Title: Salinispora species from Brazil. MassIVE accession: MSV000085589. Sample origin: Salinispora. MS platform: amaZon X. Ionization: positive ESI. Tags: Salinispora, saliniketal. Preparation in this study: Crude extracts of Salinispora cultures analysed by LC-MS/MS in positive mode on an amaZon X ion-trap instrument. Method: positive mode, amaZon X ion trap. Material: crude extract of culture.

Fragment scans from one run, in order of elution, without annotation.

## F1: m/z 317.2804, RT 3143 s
| m/e | int |
| ---: | ---: |
| 299.055 | 356 |
| 285.148 | 525 |
| 271.051 | 281 |
| 217.086 | 1000 |

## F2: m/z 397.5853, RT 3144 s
| m/e | int |
| ---: | ---: |
| 379.310 | 896 |
| 369.120 | 233 |
| 342.336 | 141 |
| 314.160 | 310 |
| 296.111 | 1000 |
| 283.148 | 124 |
| 268.006 | 719 |
| 252.116 | 141 |
| 240.066 | 854 |
| 224.077 | 186 |

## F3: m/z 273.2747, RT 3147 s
| m/e | int |
| ---: | ---: |
| 244.961 | 1000 |

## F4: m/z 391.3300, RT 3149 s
| m/e | int |
| ---: | ---: |
| 279.117 | 1000 |
| 261.059 | 103 |
| 260.844 | 106 |

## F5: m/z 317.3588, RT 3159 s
| m/e | int |
| ---: | ---: |
| 271.305 | 1000 |

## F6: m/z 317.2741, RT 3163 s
| m/e | int |
| ---: | ---: |
| 271.023 | 751 |
| 261.959 | 1000 |

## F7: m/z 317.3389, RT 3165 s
| m/e | int |
| ---: | ---: |
| 258.954 | 1000 |

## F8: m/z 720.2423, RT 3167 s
| m/e | int |
| ---: | ---: |
| 702.307 | 152 |
| 689.301 | 102 |
| 688.264 | 1000 |
| 660.327 | 483 |
| 659.298 | 245 |
| 642.254 | 83 |
| 628.291 | 475 |
| 573.239 | 68 |
| 556.221 | 70 |
| 490.121 | 111 |

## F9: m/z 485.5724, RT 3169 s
| m/e | int |
| ---: | ---: |
| 483.405 | 988 |
| 482.837 | 712 |
| 477.431 | 909 |
| 466.220 | 536 |
| 443.202 | 365 |
| 442.394 | 1000 |
| 418.011 | 510 |
| 416.273 | 410 |
| 305.166 | 409 |
| 262.155 | 633 |

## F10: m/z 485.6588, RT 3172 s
| m/e | int |
| ---: | ---: |
| 483.261 | 347 |
| 469.211 | 361 |
| 466.490 | 428 |
| 459.273 | 606 |
| 441.274 | 567 |
| 367.242 | 201 |
| 344.305 | 237 |
| 305.198 | 644 |
| 292.711 | 254 |
| 261.048 | 1000 |

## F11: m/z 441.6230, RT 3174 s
| m/e | int |
| ---: | ---: |
| 410.338 | 191 |
| 374.273 | 250 |
| 374.023 | 167 |
| 373.301 | 376 |
| 373.113 | 1000 |
| 355.215 | 165 |
| 289.148 | 358 |
| 265.929 | 130 |
| 259.172 | 43 |
| 231.024 | 156 |

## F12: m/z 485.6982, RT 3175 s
| m/e | int |
| ---: | ---: |
| 477.336 | 1000 |
| 451.480 | 216 |
| 445.097 | 620 |
| 399.367 | 341 |
| 395.242 | 236 |
| 369.179 | 203 |
| 367.359 | 603 |
| 305.134 | 969 |
| 248.117 | 633 |
| 231.086 | 529 |

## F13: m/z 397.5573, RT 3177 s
| m/e | int |
| ---: | ---: |
| 379.316 | 151 |
| 369.137 | 297 |
| 321.336 | 110 |
| 314.071 | 308 |
| 296.057 | 181 |
| 269.079 | 236 |
| 268.058 | 1000 |
| 258.116 | 56 |
| 240.088 | 264 |
| 222.961 | 78 |

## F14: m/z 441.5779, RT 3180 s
| m/e | int |
| ---: | ---: |
| 423.299 | 105 |
| 399.961 | 114 |
| 394.339 | 241 |
| 384.179 | 126 |
| 381.215 | 195 |
| 373.226 | 696 |
| 372.236 | 1000 |
| 370.711 | 142 |
| 350.336 | 104 |
| 271.211 | 104 |

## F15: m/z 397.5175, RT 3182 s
| m/e | int |
| ---: | ---: |
| 380.304 | 191 |
| 379.248 | 458 |
| 369.179 | 197 |
| 314.137 | 1000 |
| 295.867 | 468 |
| 293.085 | 338 |
| 268.172 | 282 |
| 268.025 | 666 |
| 249.960 | 362 |
| 240.091 | 357 |

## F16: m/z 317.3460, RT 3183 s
| m/e | int |
| ---: | ---: |
| 271.054 | 365 |
| 257.305 | 512 |
| 203.992 | 1000 |

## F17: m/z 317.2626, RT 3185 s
| m/e | int |
| ---: | ---: |
| 290.117 | 909 |
| 273.085 | 187 |
| 259.086 | 1000 |

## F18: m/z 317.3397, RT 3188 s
| m/e | int |
| ---: | ---: |
| 233.022 | 1000 |

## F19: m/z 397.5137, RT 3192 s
| m/e | int |
| ---: | ---: |
| 380.241 | 203 |
| 379.303 | 113 |
| 369.024 | 313 |
| 296.148 | 423 |
| 268.016 | 1000 |
| 266.995 | 379 |
| 240.010 | 550 |

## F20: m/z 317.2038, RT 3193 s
| m/e | int |
| ---: | ---: |
| 291.180 | 1000 |
| 288.273 | 846 |

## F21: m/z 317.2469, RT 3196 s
| m/e | int |
| ---: | ---: |
| 289.022 | 1000 |

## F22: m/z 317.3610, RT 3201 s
| m/e | int |
| ---: | ---: |
| 302.181 | 668 |
| 291.053 | 539 |
| 271.086 | 1000 |

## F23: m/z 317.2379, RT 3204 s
| m/e | int |
| ---: | ---: |
| 299.148 | 1000 |
| 244.365 | 171 |

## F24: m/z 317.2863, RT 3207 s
| m/e | int |
| ---: | ---: |
| 261.024 | 1000 |

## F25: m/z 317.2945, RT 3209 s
| m/e | int |
| ---: | ---: |
| 261.117 | 1000 |

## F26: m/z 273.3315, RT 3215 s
| m/e | int |
| ---: | ---: |
| 254.056 | 1000 |

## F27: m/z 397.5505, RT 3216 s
| m/e | int |
| ---: | ---: |
| 382.186 | 40 |
| 369.054 | 288 |
| 314.023 | 471 |
| 268.087 | 1000 |
| 258.056 | 250 |
| 240.065 | 520 |
| 215.148 | 274 |

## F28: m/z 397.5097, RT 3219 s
| m/e | int |
| ---: | ---: |
| 380.242 | 150 |
| 369.208 | 46 |
| 368.147 | 52 |
| 313.992 | 139 |
| 296.147 | 62 |
| 274.085 | 178 |
| 268.037 | 1000 |
| 206.898 | 193 |

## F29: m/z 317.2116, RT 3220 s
| m/e | int |
| ---: | ---: |
| 270.997 | 857 |
| 261.153 | 538 |
| 258.055 | 1000 |
| 226.242 | 352 |

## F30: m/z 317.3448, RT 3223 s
| m/e | int |
| ---: | ---: |
| 273.121 | 421 |
| 271.023 | 1000 |
| 261.086 | 608 |
| 249.048 | 41 |
| 208.180 | 859 |

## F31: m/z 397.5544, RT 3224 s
| m/e | int |
| ---: | ---: |
| 379.273 | 776 |
| 369.086 | 182 |
| 324.992 | 237 |
| 314.155 | 323 |
| 296.114 | 673 |
| 269.179 | 248 |
| 267.984 | 1000 |
| 249.961 | 377 |
| 239.961 | 265 |
| 233.020 | 84 |

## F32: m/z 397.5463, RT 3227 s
| m/e | int |
| ---: | ---: |
| 369.149 | 155 |
| 314.134 | 378 |
| 296.064 | 634 |
| 268.099 | 1000 |
| 267.117 | 148 |
| 258.117 | 191 |
| 250.016 | 111 |
| 240.053 | 924 |
| 222.023 | 44 |

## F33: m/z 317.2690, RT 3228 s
| m/e | int |
| ---: | ---: |
| 261.148 | 1000 |
| 226.116 | 463 |
| 205.054 | 298 |

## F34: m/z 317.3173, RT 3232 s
| m/e | int |
| ---: | ---: |
| 288.179 | 1000 |

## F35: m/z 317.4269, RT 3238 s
| m/e | int |
| ---: | ---: |
| 271.085 | 1000 |

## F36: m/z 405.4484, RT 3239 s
| m/e | int |
| ---: | ---: |
| 388.337 | 158 |
| 387.221 | 195 |
| 359.179 | 330 |
| 337.399 | 189 |
| 335.181 | 1000 |
| 330.273 | 352 |
| 321.193 | 676 |
| 294.023 | 212 |
| 293.172 | 685 |
| 268.904 | 141 |

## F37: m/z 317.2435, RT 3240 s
| m/e | int |
| ---: | ---: |
| 289.114 | 728 |
| 233.085 | 1000 |

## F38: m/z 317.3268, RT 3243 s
| m/e | int |
| ---: | ---: |
| 261.083 | 1000 |

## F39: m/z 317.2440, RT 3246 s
| m/e | int |
| ---: | ---: |
| 248.991 | 1000 |

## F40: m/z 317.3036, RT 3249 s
| m/e | int |
| ---: | ---: |
| 275.023 | 1000 |

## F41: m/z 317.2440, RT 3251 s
| m/e | int |
| ---: | ---: |
| 256.171 | 124 |
| 232.117 | 1000 |
| 203.054 | 677 |

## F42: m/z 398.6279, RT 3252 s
| m/e | int |
| ---: | ---: |
| 369.180 | 424 |
| 339.367 | 405 |
| 315.131 | 224 |
| 314.113 | 394 |
| 296.148 | 1000 |
| 269.116 | 225 |
| 268.096 | 984 |
| 240.053 | 531 |
| 217.080 | 229 |
| 213.159 | 302 |

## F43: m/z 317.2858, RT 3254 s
| m/e | int |
| ---: | ---: |
| 276.116 | 730 |
| 256.211 | 920 |
| 249.055 | 1000 |

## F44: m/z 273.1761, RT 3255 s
| m/e | int |
| ---: | ---: |
| 254.273 | 1000 |
| 229.242 | 986 |

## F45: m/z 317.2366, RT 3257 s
| m/e | int |
| ---: | ---: |
| 289.148 | 642 |
| 258.929 | 1000 |
| 213.024 | 721 |
| 203.179 | 813 |

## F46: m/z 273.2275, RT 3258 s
| m/e | int |
| ---: | ---: |
| 254.204 | 1000 |

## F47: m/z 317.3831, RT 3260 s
| m/e | int |
| ---: | ---: |
| 260.086 | 1000 |

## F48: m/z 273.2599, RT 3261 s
| m/e | int |
| ---: | ---: |
| 229.148 | 1000 |
| 212.052 | 343 |
| 202.836 | 507 |

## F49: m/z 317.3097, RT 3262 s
| m/e | int |
| ---: | ---: |
| 273.305 | 769 |
| 261.054 | 989 |
| 258.930 | 1000 |
| 215.115 | 266 |
| 201.147 | 483 |

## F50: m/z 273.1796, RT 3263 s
| m/e | int |
| ---: | ---: |
| 203.929 | 1000 |

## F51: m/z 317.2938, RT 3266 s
| m/e | int |
| ---: | ---: |
| 273.125 | 1000 |

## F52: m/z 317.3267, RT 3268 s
| m/e | int |
| ---: | ---: |
| 316.199 | 1000 |

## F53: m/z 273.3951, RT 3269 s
| m/e | int |
| ---: | ---: |
| 255.211 | 1000 |
| 211.991 | 554 |

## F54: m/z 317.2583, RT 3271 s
| m/e | int |
| ---: | ---: |
| 231.899 | 1000 |

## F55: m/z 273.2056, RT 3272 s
| m/e | int |
| ---: | ---: |
| 254.174 | 1000 |

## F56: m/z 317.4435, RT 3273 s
| m/e | int |
| ---: | ---: |
| 261.085 | 1000 |

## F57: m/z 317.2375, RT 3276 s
| m/e | int |
| ---: | ---: |
| 271.050 | 1000 |

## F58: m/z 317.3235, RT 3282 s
| m/e | int |
| ---: | ---: |
| 255.399 | 1000 |
| 255.115 | 95 |
| 248.997 | 968 |

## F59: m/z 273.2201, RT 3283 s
| m/e | int |
| ---: | ---: |
| 254.230 | 1000 |

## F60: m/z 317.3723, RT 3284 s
| m/e | int |
| ---: | ---: |
| 261.015 | 1000 |
